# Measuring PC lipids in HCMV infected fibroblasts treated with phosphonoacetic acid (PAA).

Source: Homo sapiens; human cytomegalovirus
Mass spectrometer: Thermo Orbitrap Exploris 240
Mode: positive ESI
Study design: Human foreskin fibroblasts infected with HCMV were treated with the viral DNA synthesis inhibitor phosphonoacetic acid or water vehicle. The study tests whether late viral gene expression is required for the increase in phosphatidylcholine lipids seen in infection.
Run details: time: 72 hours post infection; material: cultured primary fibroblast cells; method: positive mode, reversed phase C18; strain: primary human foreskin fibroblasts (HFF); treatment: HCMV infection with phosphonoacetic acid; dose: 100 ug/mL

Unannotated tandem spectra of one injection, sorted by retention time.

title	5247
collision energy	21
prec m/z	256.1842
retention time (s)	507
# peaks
256.1841 : 100
194.0092 : 6
$$$$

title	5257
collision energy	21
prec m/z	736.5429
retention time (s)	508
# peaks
736.5402 : 100
663.4541 : 16
607.3896 : 14
551.3297 : 9
184.0734 : 8
495.2650 : 3
612.6065 : 2
185.0765 : 2
264.2688 : 2
627.9913 : 2
397.3952 : 1
185.0047 : 1
152.8085 : 1
390.7939 : 1
$$$$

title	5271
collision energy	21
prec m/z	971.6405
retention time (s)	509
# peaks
835.6663 : 100
971.6420 : 90
776.5930 : 69
652.6000 : 54
836.6769 : 10
777.5957 : 6
653.6049 : 5
146.9817 : 4
$$$$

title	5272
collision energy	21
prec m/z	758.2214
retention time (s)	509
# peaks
758.2216 : 100
184.0733 : 38
299.0617 : 27
281.0511 : 15
415.0365 : 14
359.0285 : 13
429.0886 : 13
355.0700 : 12
503.1071 : 10
149.0449 : 8
221.0844 : 7
341.0180 : 6
225.0429 : 5
239.0950 : 5
$$$$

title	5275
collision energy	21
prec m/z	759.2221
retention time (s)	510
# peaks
759.2222 : 100
184.0733 : 66
299.0617 : 22
281.0510 : 10
300.0622 : 10
416.0368 : 8
359.0286 : 8
504.1071 : 8
149.0448 : 7
430.0894 : 7
429.0887 : 7
356.0699 : 7
355.0701 : 6
415.0364 : 6
$$$$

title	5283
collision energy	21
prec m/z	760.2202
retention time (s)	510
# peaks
184.0732 : 100
760.2208 : 27
299.0617 : 3
$$$$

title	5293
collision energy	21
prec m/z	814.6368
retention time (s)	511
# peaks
184.0732 : 100
185.0769 : 10
$$$$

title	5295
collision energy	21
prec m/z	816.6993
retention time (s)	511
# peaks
184.0732 : 100
185.0768 : 7
186.0776 : 2
631.5653 : 2
$$$$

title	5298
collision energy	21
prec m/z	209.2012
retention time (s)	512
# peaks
209.2011 : 100
149.0233 : 5
167.0340 : 1
$$$$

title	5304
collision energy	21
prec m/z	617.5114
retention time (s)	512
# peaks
617.5106 : 100
313.2739 : 1
$$$$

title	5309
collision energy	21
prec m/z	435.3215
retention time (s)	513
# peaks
435.3254 : 100
400.1864 : 30
242.9384 : 29
278.1789 : 28
260.7914 : 26
255.2956 : 26
407.2528 : 25
371.3197 : 25
77.8922 : 24
135.1079 : 23
$$$$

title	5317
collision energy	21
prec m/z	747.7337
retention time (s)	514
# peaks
184.0732 : 100
102.1277 : 20
628.6025 : 16
262.2529 : 12
646.6125 : 10
185.0771 : 9
606.5530 : 5
610.5915 : 3
280.2636 : 2
$$$$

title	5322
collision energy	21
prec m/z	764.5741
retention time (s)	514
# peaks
102.1276 : 100
764.5742 : 40
$$$$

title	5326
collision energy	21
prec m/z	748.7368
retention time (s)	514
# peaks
184.0732 : 100
102.1277 : 6
629.6058 : 5
185.0769 : 4
647.6136 : 3
262.2528 : 2
$$$$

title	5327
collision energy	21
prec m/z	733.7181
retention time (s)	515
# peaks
184.0733 : 100
88.1120 : 58
628.6037 : 14
185.0771 : 9
646.6130 : 8
262.2523 : 6
733.7149 : 3
593.5853 : 2
$$$$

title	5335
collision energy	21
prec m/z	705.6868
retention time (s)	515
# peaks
184.0733 : 100
628.6046 : 20
262.2521 : 11
185.0766 : 9
295.2154 : 8
393.2809 : 8
235.2801 : 8
469.0580 : 8
128.9222 : 8
647.8610 : 6
150.0320 : 6
231.7569 : 6
$$$$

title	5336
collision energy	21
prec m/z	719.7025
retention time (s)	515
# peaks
184.0732 : 100
628.5992 : 37
262.2531 : 15
646.6122 : 14
578.5217 : 13
604.5367 : 12
185.0766 : 10
605.5489 : 9
164.9805 : 6
455.4258 : 6
613.8642 : 6
330.2582 : 6
610.5923 : 5
98.9326 : 5
$$$$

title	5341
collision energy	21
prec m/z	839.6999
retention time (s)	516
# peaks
184.0732 : 100
839.7090 : 56
780.5598 : 3
656.5624 : 3
146.9816 : 3
$$$$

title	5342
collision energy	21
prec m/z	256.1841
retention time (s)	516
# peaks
256.1841 : 100
194.0092 : 6
$$$$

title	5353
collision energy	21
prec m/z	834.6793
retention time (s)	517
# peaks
834.6786 : 100
652.6015 : 1
$$$$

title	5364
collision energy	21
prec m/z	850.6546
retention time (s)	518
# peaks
850.6537 : 100
184.0733 : 10
667.6191 : 2
791.6106 : 2
709.6127 : 1
156.1382 : 1
188.1648 : 1
$$$$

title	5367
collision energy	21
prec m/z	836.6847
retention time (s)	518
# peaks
836.6844 : 100
777.5975 : 5
653.6033 : 5
184.0733 : 2
146.9818 : 1
652.5987 : 1
$$$$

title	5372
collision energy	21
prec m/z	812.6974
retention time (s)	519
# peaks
184.0733 : 100
795.6899 : 30
264.2686 : 22
633.6371 : 14
265.2721 : 11
615.6255 : 5
632.6321 : 3
651.6459 : 3
282.2792 : 2
$$$$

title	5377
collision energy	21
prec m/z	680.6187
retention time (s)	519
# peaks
88.1120 : 100
593.5972 : 16
680.6191 : 10
327.3370 : 6
309.3262 : 3
$$$$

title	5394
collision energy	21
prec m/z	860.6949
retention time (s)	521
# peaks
860.6948 : 100
$$$$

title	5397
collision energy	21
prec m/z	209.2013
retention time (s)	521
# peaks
209.2011 : 100
149.0232 : 5
$$$$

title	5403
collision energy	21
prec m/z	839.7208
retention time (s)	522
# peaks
184.0733 : 100
839.7112 : 63
821.7052 : 54
264.2685 : 36
659.6531 : 22
265.2721 : 20
641.6421 : 9
656.6230 : 6
780.6287 : 5
658.6486 : 5
677.6666 : 5
282.2793 : 4
656.5630 : 4
146.9820 : 4
$$$$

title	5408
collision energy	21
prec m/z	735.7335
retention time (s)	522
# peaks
184.0734 : 100
102.1276 : 34
616.6014 : 27
663.4539 : 26
607.3914 : 25
551.3287 : 19
185.0774 : 14
495.2645 : 14
264.2686 : 11
634.6095 : 10
476.0304 : 8
196.1070 : 7
324.0330 : 7
167.8639 : 7
$$$$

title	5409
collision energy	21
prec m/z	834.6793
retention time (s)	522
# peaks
777.5984 : 100
653.6039 : 98
654.6135 : 40
778.6073 : 37
184.0732 : 35
146.9820 : 20
651.5343 : 18
652.5977 : 13
207.9985 : 10
156.1387 : 9
653.5461 : 8
776.6000 : 8
749.5041 : 6
174.1497 : 5
$$$$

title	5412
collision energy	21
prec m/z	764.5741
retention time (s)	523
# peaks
102.1277 : 100
764.5739 : 37
663.4532 : 2
$$$$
